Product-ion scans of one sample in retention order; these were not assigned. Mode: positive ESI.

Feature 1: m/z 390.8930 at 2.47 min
# peak_mz;norm. int.
116.927;0.399
123.092;0.392
149.022;1.000
221.922;0.431
229.020;0.386
230.933;0.405
237.086;0.425
258.880;0.497
265.912;0.523
269.922;0.438
270.878;0.399
288.895;0.425
291.903;0.399
304.915;0.386
312.917;0.516
314.328;0.431
318.878;0.523
332.043;0.431
350.887;0.569
357.835;0.418
360.388;0.418
374.892;0.431

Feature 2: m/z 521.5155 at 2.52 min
# peak_mz;norm. int.
340.187;0.318
349.885;0.343
363.391;0.368
386.898;0.338
388.905;0.308
395.484;1.000
403.878;0.308
419.305;0.348
424.181;0.373
424.505;0.289
424.980;0.318
436.180;0.348
442.412;0.308
442.994;0.313
443.082;0.293
451.484;0.289
452.007;0.338
454.007;0.353
461.001;0.318
491.843;0.358
498.506;0.463
507.492;0.308

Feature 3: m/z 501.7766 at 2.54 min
# peak_mz;norm. int.
197.132;0.496
227.156;0.434
243.132;0.582
244.127;0.736
252.137;1.000
283.153;0.558
374.130;0.457
378.845;0.442
383.367;0.442
409.847;0.442
420.312;0.488
422.813;0.488
429.765;0.473
433.047;0.496
434.867;0.457
441.282;0.674
456.721;0.442
457.232;0.504
472.273;0.481
475.696;0.450
482.728;0.450
498.811;0.450

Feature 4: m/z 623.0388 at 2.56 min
# peak_mz;norm. int.
90.984;0.287
182.117;0.248
223.113;0.244
328.164;0.244
359.867;0.257
397.186;0.274
419.403;0.261
421.112;0.300
426.837;0.278
428.842;0.257
431.467;0.239
436.824;0.213
442.204;0.244
473.853;0.274
488.825;0.218
494.296;0.244
502.849;0.257
540.005;1.000
540.084;0.235
541.014;0.213
588.720;0.257
623.040;0.978

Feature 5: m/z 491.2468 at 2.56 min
# peak_mz;norm. int.
136.063;0.570
147.078;0.623
155.082;0.763
203.109;0.562
275.156;0.535
297.165;1.000
315.907;0.658
328.164;0.579
328.189;0.535
341.065;0.631
345.690;0.614
348.218;0.570
354.206;0.526
372.699;0.579
372.833;0.562
377.308;0.579
391.314;0.597
405.704;0.640
409.734;0.640
433.656;0.553
438.990;0.623
448.309;0.544

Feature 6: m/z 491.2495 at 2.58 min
# peak_mz;norm. int.
115.088;0.937
129.104;0.741
212.140;0.518
214.133;1.000
230.118;0.958
252.114;0.503
257.132;0.594
288.161;0.539
297.168;1.000
297.678;0.545
335.150;0.741
345.687;0.832
354.203;0.503
380.170;0.769
390.417;0.566
398.075;0.497
408.704;0.531
411.884;0.497
412.240;0.665
423.898;0.629
439.246;0.608
469.209;0.686

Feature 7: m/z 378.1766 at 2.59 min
# peak_mz;norm. int.
136.079;0.415
173.089;0.487
221.771;0.474
278.185;0.441
288.898;0.467
290.898;0.447
294.899;0.553
299.905;0.415
300.931;0.441
302.809;0.441
303.145;0.480
305.381;0.415
308.126;0.651
309.880;0.428
312.147;0.415
312.910;0.658
313.052;0.421
313.834;0.447
315.055;0.493
320.898;0.605
331.884;0.474
340.884;1.000

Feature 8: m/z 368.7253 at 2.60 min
# peak_mz;norm. int.
120.081;0.284
129.102;1.000
130.109;0.284
131.084;0.527
147.110;0.284
159.078;0.414
177.007;0.280
211.108;0.318
226.160;0.456
244.168;0.624
274.898;0.289
288.934;0.414
299.900;0.301
323.214;0.494
325.195;0.280
333.176;0.326
337.158;0.280
339.883;0.343
340.161;0.343
349.235;0.343
351.255;0.356
355.200;0.322

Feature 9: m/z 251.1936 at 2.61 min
# peak_mz;norm. int.
120.082;0.419
129.105;0.387
141.945;0.282
142.983;0.286
150.912;0.262
164.985;0.311
173.940;0.339
174.930;0.290
180.951;0.290
182.918;0.298
197.169;0.306
198.931;0.399
203.946;0.282
209.948;0.278
213.943;0.306
213.990;0.270
225.163;0.266
230.912;0.274
234.942;1.000
235.001;0.298
238.931;0.274
239.938;0.298

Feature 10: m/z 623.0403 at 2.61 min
# peak_mz;norm. int.
209.089;0.231
214.027;0.195
244.140;0.195
328.708;0.227
443.094;0.185
445.212;0.208
448.705;0.195
479.449;0.208
499.326;0.253
504.253;0.227
505.831;0.286
507.758;0.214
508.772;0.182
531.240;0.198
532.787;0.188
541.949;0.198
565.693;0.195
569.244;0.211
612.200;0.247
620.352;0.211
621.409;0.211
623.036;1.000

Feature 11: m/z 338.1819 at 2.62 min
# peak_mz;norm. int.
98.061;0.267
110.073;0.750
127.088;0.838
129.102;0.571
155.081;0.418
166.061;0.423
186.125;1.000
226.155;0.332
226.913;0.281
235.121;0.894
240.143;0.251
245.114;0.758
246.181;0.228
283.176;0.763
294.918;0.217
299.908;0.270
308.910;0.354
311.177;0.309
312.917;0.379
320.902;0.237
330.931;0.231
332.169;0.234

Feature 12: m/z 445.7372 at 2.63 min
# peak_mz;norm. int.
113.073;0.482
129.103;0.763
136.063;1.000
145.061;0.482
148.099;0.482
217.084;0.655
217.125;0.547
245.126;0.583
274.898;0.482
280.160;0.475
293.933;0.561
298.141;0.503
324.371;0.561
327.155;0.597
345.930;0.496
357.350;0.532
358.163;0.496
364.879;0.468
373.226;0.532
378.190;0.468
390.195;0.468
390.846;0.468

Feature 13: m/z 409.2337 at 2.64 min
# peak_mz;norm. int.
126.062;0.552
198.095;0.560
213.085;0.560
241.949;0.545
288.891;0.620
307.904;0.485
310.921;0.515
314.889;0.485
318.185;0.492
319.821;0.492
326.184;0.507
326.651;0.575
334.860;1.000
338.369;0.522
342.913;0.507
352.873;0.702
355.377;0.537
366.863;0.552
370.890;0.702
374.345;0.552
392.859;0.537
407.686;0.507

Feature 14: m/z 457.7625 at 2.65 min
# peak_mz;norm. int.
126.055;0.310
127.087;0.217
129.103;0.350
167.117;0.234
195.117;0.384
244.131;0.641
272.899;0.159
273.172;0.159
312.180;0.236
312.688;0.376
319.376;0.166
339.879;0.161
360.709;1.000
361.213;0.423
380.234;0.327
388.901;0.180
397.805;0.159
401.450;0.166
409.238;0.734
409.740;0.571
421.206;0.161
428.924;0.170

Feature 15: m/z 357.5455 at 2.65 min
# peak_mz;norm. int.
110.077;0.355
112.087;0.336
127.088;0.318
130.087;0.332
144.087;0.327
176.115;0.318
198.133;0.355
223.113;0.625
224.897;0.375
226.121;0.498
244.133;1.000
244.169;0.962
254.163;0.863
255.143;0.474
257.937;0.375
262.928;0.327
299.900;0.341
318.939;0.346
318.985;0.379
320.900;0.327
329.889;0.446
334.878;0.384

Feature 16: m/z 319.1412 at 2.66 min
# peak_mz;norm. int.
97.053;0.433
108.084;0.460
153.065;0.473
172.054;0.507
188.068;1.000
191.129;0.467
212.915;0.473
217.132;0.513
218.094;0.460
225.106;0.427
227.895;0.440
233.903;0.487
260.918;0.467
264.120;0.447
267.078;0.427
269.926;0.460
277.919;0.433
279.902;0.520
285.213;0.413
286.933;0.460
295.108;0.420
306.123;0.420

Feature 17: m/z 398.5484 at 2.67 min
# peak_mz;norm. int.
101.008;0.373
103.056;0.330
127.087;1.000
127.122;0.340
129.104;0.566
136.064;0.472
195.115;0.467
198.121;0.325
216.091;0.330
221.158;0.354
226.157;0.429
247.113;0.401
253.133;0.358
277.161;0.335
288.121;0.434
295.782;0.325
300.376;0.358
303.374;0.321
324.109;0.368
325.078;0.325
347.884;0.325
348.660;0.344

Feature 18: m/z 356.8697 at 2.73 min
# peak_mz;norm. int.
110.072;0.311
127.088;0.351
134.030;0.284
136.081;0.458
155.081;1.000
167.114;0.301
173.129;0.354
175.102;0.274
186.121;0.274
195.110;0.435
244.130;0.568
244.171;0.288
252.133;0.485
283.187;0.304
290.900;0.274
292.172;0.351
296.919;0.281
312.888;0.278
313.228;0.278
341.234;0.288
349.191;0.461
350.197;0.291

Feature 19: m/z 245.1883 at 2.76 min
# peak_mz;norm. int.
102.056;0.618
102.091;0.555
103.096;0.636
109.088;0.518
117.999;0.555
123.088;0.609
123.117;1.000
127.113;0.582
128.982;0.527
133.108;0.518
136.054;0.545
146.036;0.545
149.914;0.609
158.995;0.627
176.896;0.646
177.904;0.646
194.913;0.555
195.910;0.600
229.927;0.518
230.926;0.655
239.944;0.545
240.929;0.600

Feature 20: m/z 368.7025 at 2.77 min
# peak_mz;norm. int.
110.072;0.383
127.095;0.253
129.103;0.671
137.077;0.238
137.133;0.278
158.073;0.303
167.084;0.303
185.091;0.361
195.082;0.242
210.083;0.249
216.085;0.263
244.171;1.000
255.135;0.238
256.177;0.253
263.044;0.303
266.929;0.253
269.921;0.253
272.172;0.281
289.890;0.281
293.002;0.242
354.680;0.253
364.181;0.339

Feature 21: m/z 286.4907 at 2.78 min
# peak_mz;norm. int.
120.082;1.000
122.072;0.467
124.089;0.907
129.102;0.467
136.076;0.407
168.106;0.473
177.935;0.420
181.063;0.407
191.084;0.420
206.925;0.420
208.885;0.413
209.138;0.480
209.948;0.487
211.146;0.453
213.120;0.427
217.128;0.467
226.914;0.760
227.117;0.447
231.099;0.547
250.890;0.460
261.922;0.420
263.900;0.420

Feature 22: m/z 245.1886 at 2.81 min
# peak_mz;norm. int.
102.095;0.536
103.951;0.581
120.078;0.536
130.089;0.544
134.940;0.544
139.100;0.544
152.951;0.589
157.059;0.491
158.933;0.723
164.930;0.634
169.029;0.562
170.949;0.554
180.935;0.527
185.905;0.554
194.951;0.554
200.926;0.562
203.918;0.536
204.917;1.000
210.057;0.518
222.934;0.581
230.054;0.571
232.861;0.679

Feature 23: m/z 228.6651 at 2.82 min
# peak_mz;norm. int.
84.083;0.283
100.957;0.257
109.050;0.245
111.986;0.272
116.068;0.272
116.939;0.245
129.104;1.000
134.945;0.449
143.999;0.600
148.943;0.245
163.939;0.238
166.942;0.264
172.007;0.490
182.937;0.245
184.962;0.260
186.967;0.249
191.917;0.238
196.917;0.272
200.120;0.226
200.949;0.238
201.959;0.257
206.070;0.260

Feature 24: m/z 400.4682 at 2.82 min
# peak_mz;norm. int.
143.116;0.230
156.120;0.200
167.084;0.253
171.077;0.268
195.103;0.177
217.119;0.177
229.155;0.412
269.124;0.205
286.154;1.000
287.158;0.480
290.127;0.182
298.936;0.177
299.094;0.182
332.007;0.207
344.142;0.184
344.207;0.179
352.136;0.197
359.158;0.200
364.872;0.187
366.185;0.182
382.218;0.215
384.685;0.187

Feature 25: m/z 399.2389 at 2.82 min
# peak_mz;norm. int.
129.104;0.138
143.999;0.096
155.082;0.089
181.066;0.090
183.148;0.100
187.111;0.086
200.139;0.119
201.129;0.280
229.154;0.097
249.766;0.087
251.119;0.105
255.994;0.090
286.154;0.617
287.158;0.131
297.901;0.100
300.169;0.082
335.673;0.083
341.163;0.086
354.885;0.117
377.131;0.084
382.170;0.086
399.240;1.000

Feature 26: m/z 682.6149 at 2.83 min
# peak_mz;norm. int.
112.057;0.348
127.089;0.646
145.073;0.343
155.083;0.955
156.090;0.326
168.070;0.770
226.124;0.343
244.136;1.000
252.142;0.393
311.143;0.371
347.709;0.354
348.210;0.343
495.775;0.337
508.251;0.326
530.502;0.326
542.640;0.438
551.447;0.399
552.981;0.427
553.786;0.315
611.054;0.332
630.326;0.320
665.298;0.382

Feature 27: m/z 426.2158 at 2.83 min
# peak_mz;norm. int.
129.103;0.129
136.077;0.147
147.117;0.184
154.052;0.046
181.062;0.232
199.076;0.081
200.060;0.048
201.125;0.046
217.084;0.311
218.085;0.093
221.128;0.053
226.159;0.124
237.126;0.181
244.169;1.000
245.081;0.117
245.172;0.207
265.119;0.203
328.118;0.059
330.150;0.058
343.239;0.117
346.127;0.070
378.686;0.065

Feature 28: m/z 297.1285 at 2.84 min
# peak_mz;norm. int.
120.081;1.000
129.105;0.421
131.089;0.344
141.069;0.355
179.036;0.394
184.091;0.377
197.102;0.497
203.027;0.344
210.083;0.372
213.896;0.372
217.087;0.355
223.091;0.383
228.117;0.388
231.102;0.361
232.926;0.350
234.912;0.388
259.913;0.377
261.916;0.410
269.069;0.361
280.900;0.552
284.091;0.410
292.138;0.350

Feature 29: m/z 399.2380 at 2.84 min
# peak_mz;norm. int.
110.070;1.000
129.072;0.519
129.105;0.556
136.079;0.710
157.136;0.432
165.034;0.475
171.092;0.556
194.112;0.463
251.118;0.605
256.115;0.481
259.166;0.407
268.120;0.414
269.998;0.512
271.176;0.481
286.154;0.673
296.055;0.414
316.356;0.438
325.207;0.519
334.183;0.562
338.907;0.673
365.184;0.414
382.225;0.432

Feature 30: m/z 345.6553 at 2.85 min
# peak_mz;norm. int.
110.071;0.231
129.102;0.975
214.135;0.238
226.157;0.379
229.158;1.000
230.159;0.249
240.885;0.314
246.075;0.263
258.967;0.242
260.917;0.375
261.041;0.375
265.860;0.278
266.113;0.267
272.186;0.235
282.069;0.267
291.133;0.245
295.128;0.263
296.063;0.242
299.907;0.296
320.936;0.260
335.137;0.238
343.237;0.263

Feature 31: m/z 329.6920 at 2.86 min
# peak_mz;norm. int.
115.054;0.165
115.090;0.146
120.083;0.337
129.103;0.421
130.086;0.151
201.125;0.162
209.091;0.214
214.914;0.128
226.116;0.148
240.153;0.162
244.169;0.194
251.115;0.137
252.115;0.181
263.141;0.112
263.893;0.109
268.145;1.000
269.146;0.238
271.058;0.108
290.955;0.099
297.149;0.096
299.914;0.109
309.873;0.096

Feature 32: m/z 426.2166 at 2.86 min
# peak_mz;norm. int.
120.079;0.212
129.103;0.121
172.062;0.286
189.091;0.189
199.074;0.189
201.127;0.129
213.085;0.147
215.140;0.150
217.081;0.478
237.125;0.149
243.141;0.121
244.169;1.000
245.079;0.147
245.173;0.172
246.084;0.122
279.780;0.124
320.668;0.136
330.148;0.121
333.765;0.127
343.242;0.132
356.395;0.119
364.028;0.121

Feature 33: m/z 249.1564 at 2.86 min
# peak_mz;norm. int.
98.026;0.197
129.103;1.000
133.984;0.207
134.942;0.234
141.107;0.207
155.092;0.241
160.911;0.217
166.086;0.319
167.009;0.224
168.001;0.258
173.929;0.302
183.952;0.210
184.968;0.207
184.986;0.268
190.923;0.210
200.165;0.234
200.944;0.397
207.071;0.298
211.904;0.258
212.914;0.224
214.150;0.214
240.132;0.210

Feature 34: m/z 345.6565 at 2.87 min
# peak_mz;norm. int.
120.080;0.590
129.104;0.526
187.110;0.812
188.113;0.282
197.974;0.282
222.130;0.267
226.122;0.271
229.157;1.000
230.153;0.342
231.878;0.459
236.057;0.342
241.131;0.259
244.168;0.304
249.728;0.267
262.928;0.259
273.758;0.282
279.890;0.271
288.046;0.267
295.932;0.256
301.913;0.301
305.050;0.271
305.690;0.274

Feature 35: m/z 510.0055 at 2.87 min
# peak_mz;norm. int.
115.054;0.695
144.068;0.610
155.082;0.788
213.108;0.585
215.146;0.695
226.116;0.585
245.083;0.534
356.166;0.534
359.890;0.627
377.057;0.771
381.724;0.568
388.895;1.000
391.810;0.687
400.220;0.585
408.704;0.568
412.288;0.576
424.185;0.704
444.696;0.551
461.899;0.602
466.663;0.551
496.963;0.534
502.841;0.542

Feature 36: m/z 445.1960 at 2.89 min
# peak_mz;norm. int.
103.059;1.000
120.080;0.922
130.069;0.766
130.085;0.977
161.073;0.539
180.130;0.586
186.130;0.812
198.087;0.875
199.074;0.531
221.093;0.656
259.166;0.602
275.091;0.617
275.116;0.539
289.101;0.555
313.351;0.531
350.059;0.531
365.085;0.602
370.190;0.578
372.061;0.578
377.668;0.586
407.095;0.586
443.136;0.594

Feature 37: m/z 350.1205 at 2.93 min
# peak_mz;norm. int.
106.065;1.000
107.071;0.177
114.001;0.351
129.103;0.433
146.064;0.225
147.025;0.188
154.036;0.202
156.041;0.180
164.057;0.261
174.054;0.284
177.063;0.202
197.131;0.180
202.140;0.194
213.042;0.185
215.144;0.208
233.907;0.180
246.884;0.194
250.878;0.185
254.005;0.205
267.927;0.177
299.897;0.177
339.142;0.177

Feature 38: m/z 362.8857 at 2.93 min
# peak_mz;norm. int.
126.058;0.286
129.104;1.000
141.102;0.398
157.133;0.286
195.115;0.651
201.126;0.415
217.085;0.282
227.099;0.282
229.155;0.324
231.093;0.315
249.105;0.299
254.116;0.286
285.125;0.291
288.895;0.340
291.913;0.299
299.897;0.307
301.142;0.295
317.047;0.311
323.877;0.407
331.166;0.291
335.146;0.315
360.101;0.286

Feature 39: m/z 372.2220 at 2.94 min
# peak_mz;norm. int.
102.055;0.663
120.080;0.896
128.107;0.488
129.065;0.442
129.103;1.000
136.079;0.576
169.099;0.459
173.130;0.849
185.083;0.448
186.123;0.546
201.125;0.668
203.067;0.494
229.156;0.872
250.106;0.459
257.116;0.436
262.083;0.634
282.122;0.448
284.108;0.471
297.094;0.453
301.913;0.424
308.729;0.453
363.243;0.465

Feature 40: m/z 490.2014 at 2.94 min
# peak_mz;norm. int.
120.085;0.723
158.101;0.569
203.104;0.671
217.086;0.503
219.136;0.737
239.137;0.540
242.116;0.533
246.101;0.555
257.206;0.503
267.119;0.525
281.214;0.577
306.159;0.555
335.133;0.533
336.158;0.503
403.142;0.693
406.911;0.511
433.118;0.533
447.757;0.518
476.751;0.533
481.686;1.000
482.185;0.621
490.204;0.511

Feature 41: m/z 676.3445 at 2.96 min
# peak_mz;norm. int.
106.056;0.631
136.063;0.613
215.141;0.694
226.131;0.729
231.095;0.739
344.695;0.604
396.244;0.595
456.233;0.585
457.763;0.595
465.748;0.577
486.750;0.631
489.106;0.613
494.212;0.811
497.056;0.648
507.269;0.757
513.257;0.631
515.257;0.595
521.273;1.000
525.686;0.604
539.483;0.595
590.740;0.658
646.796;0.604

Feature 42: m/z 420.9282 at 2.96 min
# peak_mz;norm. int.
113.073;0.357
129.106;0.414
152.069;0.357
159.089;0.471
173.129;1.000
174.132;0.686
187.115;0.400
236.795;0.362
240.139;0.452
246.103;0.343
284.103;0.371
293.902;0.338
306.073;0.338
335.162;0.390
336.114;0.343
350.867;0.343
363.875;0.409
364.712;0.367
376.146;0.362
384.225;0.352
393.135;0.386
402.240;0.400

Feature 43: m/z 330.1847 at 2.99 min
# peak_mz;norm. int.
110.071;0.298
113.073;0.225
114.078;0.219
120.080;0.360
136.076;0.489
147.069;0.240
169.140;0.237
209.089;0.215
243.115;0.203
243.139;0.209
246.139;1.000
254.830;0.225
256.128;0.209
258.241;0.215
260.920;0.286
268.919;0.209
281.901;0.237
303.174;0.212
304.682;0.206
311.058;0.246
314.204;0.554
324.163;0.212

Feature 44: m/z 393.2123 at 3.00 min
# peak_mz;norm. int.
102.059;0.199
112.091;0.191
113.071;0.357
120.081;0.288
126.000;0.208
149.025;0.532
184.114;0.188
232.867;0.202
256.045;0.197
263.107;0.191
268.097;0.188
288.983;0.188
290.080;0.191
320.372;0.197
329.026;0.197
338.124;0.202
338.867;0.205
344.237;0.216
344.665;0.194
352.098;0.205
354.882;0.199
393.213;1.000

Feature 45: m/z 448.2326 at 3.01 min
# peak_mz;norm. int.
120.082;0.500
129.102;1.000
152.078;0.438
173.063;0.382
173.131;0.517
181.127;0.461
182.070;0.388
203.108;0.826
293.923;0.596
307.185;0.427
323.138;0.405
332.123;0.461
361.209;0.433
370.294;0.449
374.118;0.545
382.111;0.382
400.195;0.483
404.158;0.427
420.292;0.416
429.011;0.382
433.209;0.416
435.694;0.461

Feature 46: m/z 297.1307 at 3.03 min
# peak_mz;norm. int.
102.056;0.710
104.052;0.972
120.084;0.860
127.074;0.607
154.120;0.570
158.933;0.888
163.028;0.570
167.091;0.654
176.087;0.580
180.074;0.645
194.898;0.617
205.031;0.636
205.174;0.617
210.060;0.617
221.105;0.598
223.940;0.580
224.895;0.636
231.941;1.000
241.139;0.766
250.941;0.626
269.925;0.607
276.935;0.691

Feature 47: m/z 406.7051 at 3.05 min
# peak_mz;norm. int.
113.079;0.184
120.083;0.269
129.112;0.203
136.076;0.375
197.129;0.605
198.125;0.186
200.136;0.296
215.143;0.293
229.161;0.296
235.121;1.000
236.128;0.211
243.094;0.227
251.107;0.291
305.850;0.208
316.895;0.195
324.902;0.189
326.896;0.227
329.121;0.244
334.147;0.238
350.990;0.189
387.857;0.192
398.185;0.252

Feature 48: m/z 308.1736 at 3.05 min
# peak_mz;norm. int.
119.053;0.773
136.076;1.000
137.082;0.423
166.089;0.518
179.105;0.327
190.165;0.441
191.085;0.423
201.120;0.473
211.149;0.468
213.076;0.336
217.055;0.336
234.159;0.332
238.891;0.323
239.932;0.318
240.919;0.332
242.910;0.341
243.170;0.473
250.090;0.314
260.917;0.464
276.107;0.314
287.223;0.623
298.107;0.318

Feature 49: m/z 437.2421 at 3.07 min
# peak_mz;norm. int.
120.081;0.144
136.079;0.099
145.101;0.066
189.088;0.072
201.126;0.058
216.102;0.059
217.119;0.058
230.118;0.068
243.136;0.066
244.127;0.078
250.074;0.058
265.162;0.071
313.185;0.059
324.192;0.063
325.943;0.067
334.867;0.073
358.374;0.059
361.852;0.062
368.863;0.077
397.186;0.071
407.240;0.059
437.242;1.000

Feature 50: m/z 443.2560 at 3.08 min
# peak_mz;norm. int.
110.086;0.320
120.080;0.374
129.102;0.733
131.058;0.311
131.117;0.330
132.103;0.340
170.079;0.495
171.109;0.311
187.108;0.563
188.114;0.345
212.148;0.340
213.123;0.311
215.140;0.359
229.157;1.000
230.160;0.524
308.085;0.340
318.086;0.320
326.184;0.330
332.152;0.330
336.884;0.320
350.871;0.340
408.149;0.325

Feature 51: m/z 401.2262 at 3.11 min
# peak_mz;norm. int.
120.081;0.878
121.087;0.574
136.074;0.722
142.071;0.600
159.077;0.609
189.131;0.565
215.141;0.678
232.078;0.669
252.110;0.792
256.112;0.896
308.173;0.600
328.066;0.583
329.134;0.661
334.157;0.583
341.157;0.887
348.155;0.765
349.820;1.000
358.170;0.705
365.891;0.626
366.882;0.722
381.281;0.730
386.194;0.583

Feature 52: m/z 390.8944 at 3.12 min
# peak_mz;norm. int.
110.073;0.614
115.086;0.457
120.081;0.950
129.103;0.878
149.024;0.771
213.056;0.464
229.174;0.493
294.339;0.500
296.093;0.493
300.055;0.521
311.164;0.600
321.128;0.550
329.192;1.000
335.363;0.486
348.121;0.493
349.817;0.536
351.781;0.500
352.868;0.514
356.898;0.464
357.670;0.507
359.399;0.557
370.880;0.579

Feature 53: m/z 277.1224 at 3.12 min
# peak_mz;norm. int.
103.066;0.163
120.082;1.000
134.944;0.415
162.938;0.156
166.087;0.246
167.088;0.181
186.095;0.212
193.971;0.163
198.933;0.241
201.097;0.163
206.033;0.156
211.149;0.161
212.917;0.227
215.106;0.176
222.047;0.263
222.929;0.168
230.932;0.222
231.072;0.181
231.116;0.400
236.952;0.183
249.191;0.156
259.968;0.168

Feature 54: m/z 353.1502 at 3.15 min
# peak_mz;norm. int.
107.087;0.286
120.083;0.471
123.055;0.243
183.112;0.271
188.101;0.251
205.918;0.282
230.934;0.427
233.913;0.282
236.048;0.251
253.128;0.518
275.866;0.247
276.894;0.243
290.056;0.325
295.364;0.255
296.083;0.318
299.897;0.290
309.151;1.000
310.132;0.259
312.914;0.439
324.160;0.271
326.144;0.306
349.947;0.263

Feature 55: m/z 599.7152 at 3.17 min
# peak_mz;norm. int.
120.071;0.290
216.103;0.329
229.158;0.290
240.139;0.303
253.114;0.307
264.143;0.290
345.131;0.268
383.223;0.303
388.151;0.294
407.188;0.359
446.717;0.277
447.790;0.351
469.130;0.281
473.021;0.351
496.326;0.294
500.791;0.286
525.257;0.312
535.694;0.281
549.775;0.286
556.496;0.312
583.199;0.290
599.720;1.000

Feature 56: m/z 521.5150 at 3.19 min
# peak_mz;norm. int.
231.087;0.450
247.137;0.409
280.130;0.474
395.653;0.438
398.683;0.556
412.717;0.649
417.213;0.409
424.491;0.409
436.725;0.404
442.493;1.000
445.024;0.404
450.439;0.562
451.497;0.550
457.729;0.468
458.449;0.515
463.367;0.409
474.720;0.409
480.517;0.544
484.242;0.421
507.500;0.713
508.020;0.438
510.709;0.456

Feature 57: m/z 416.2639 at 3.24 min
# peak_mz;norm. int.
110.072;0.431
116.072;0.502
129.103;0.352
155.083;0.397
156.079;1.000
183.111;0.277
201.126;0.322
228.137;0.322
229.122;0.311
243.140;0.435
264.069;0.296
268.176;0.292
270.192;0.330
284.179;0.397
320.902;0.386
321.110;0.285
326.917;0.300
338.916;0.438
355.178;0.397
376.207;0.389
383.283;0.554
386.103;0.292

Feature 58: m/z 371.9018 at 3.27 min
# peak_mz;norm. int.
103.056;0.177
120.081;0.258
129.103;1.000
131.117;0.160
140.139;0.156
157.064;0.170
157.135;0.230
181.062;0.292
189.134;0.163
199.073;0.409
215.138;0.246
229.155;0.768
256.171;0.158
269.180;0.163
272.985;0.182
294.879;0.160
300.163;0.167
306.070;0.158
328.697;0.199
339.101;0.278
356.229;0.187
357.252;0.203

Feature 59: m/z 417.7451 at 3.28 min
# peak_mz;norm. int.
120.080;1.000
129.103;0.360
132.102;0.417
136.073;0.443
157.139;0.447
171.114;0.299
173.126;0.447
201.090;0.693
201.125;0.356
206.101;0.398
228.132;0.364
228.174;0.326
229.124;0.345
249.125;0.311
263.148;0.545
292.165;0.295
300.369;0.330
304.918;0.303
313.223;0.299
334.150;0.413
398.250;0.561
415.246;0.443

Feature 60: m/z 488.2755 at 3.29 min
# peak_mz;norm. int.
101.073;0.272
131.116;0.225
143.121;0.234
201.123;0.313
213.085;0.231
215.144;0.310
225.126;0.301
229.122;0.500
242.153;0.883
243.138;0.434
244.139;0.222
260.165;1.000
261.165;0.443
328.196;0.291
357.188;0.329
405.848;0.222
410.226;0.222
411.791;0.228
412.765;0.228
426.175;0.244
428.857;0.250
444.235;0.351

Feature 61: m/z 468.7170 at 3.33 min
# peak_mz;norm. int.
129.108;0.982
159.093;0.906
160.075;0.591
170.057;1.000
217.148;0.392
243.135;0.433
286.087;0.415
302.117;0.497
315.218;0.398
352.877;0.421
362.833;0.456
370.884;0.900
373.145;0.474
388.901;0.631
394.771;0.497
399.335;0.409
411.186;0.427
425.848;0.538
444.856;0.479
460.207;0.637
465.237;0.398
465.730;0.456

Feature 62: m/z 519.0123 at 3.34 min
# peak_mz;norm. int.
150.065;0.399
187.111;0.756
201.121;0.649
254.152;0.619
283.116;0.417
334.379;0.411
340.176;0.428
374.210;0.417
376.443;0.435
386.212;0.577
396.853;0.411
409.799;0.440
411.678;0.393
416.116;0.405
421.174;0.405
424.482;0.506
442.503;0.524
451.490;0.655
480.484;0.661
498.497;1.000
507.501;0.601
511.730;0.435

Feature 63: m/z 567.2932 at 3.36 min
# peak_mz;norm. int.
103.056;0.375
115.090;0.332
120.084;1.000
132.100;0.337
217.085;0.405
227.177;0.390
272.160;0.356
299.177;0.322
352.203;0.390
354.193;0.424
363.220;0.332
370.011;0.351
423.220;0.332
439.511;0.327
444.277;0.327
446.204;0.322
454.274;0.375
461.976;0.356
481.766;0.366
486.816;0.488
499.776;0.371
521.286;0.517

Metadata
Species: Homo sapiens
Instrument: maXis
Sample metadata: material: sputum; clinical group: cystic fibrosis; method: Bruker maXis qTOF, positive mode, LC-MS/MS; extract: ethyl acetate then methanol
Data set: CF Sputum Samples Exacerbation Longitudinal
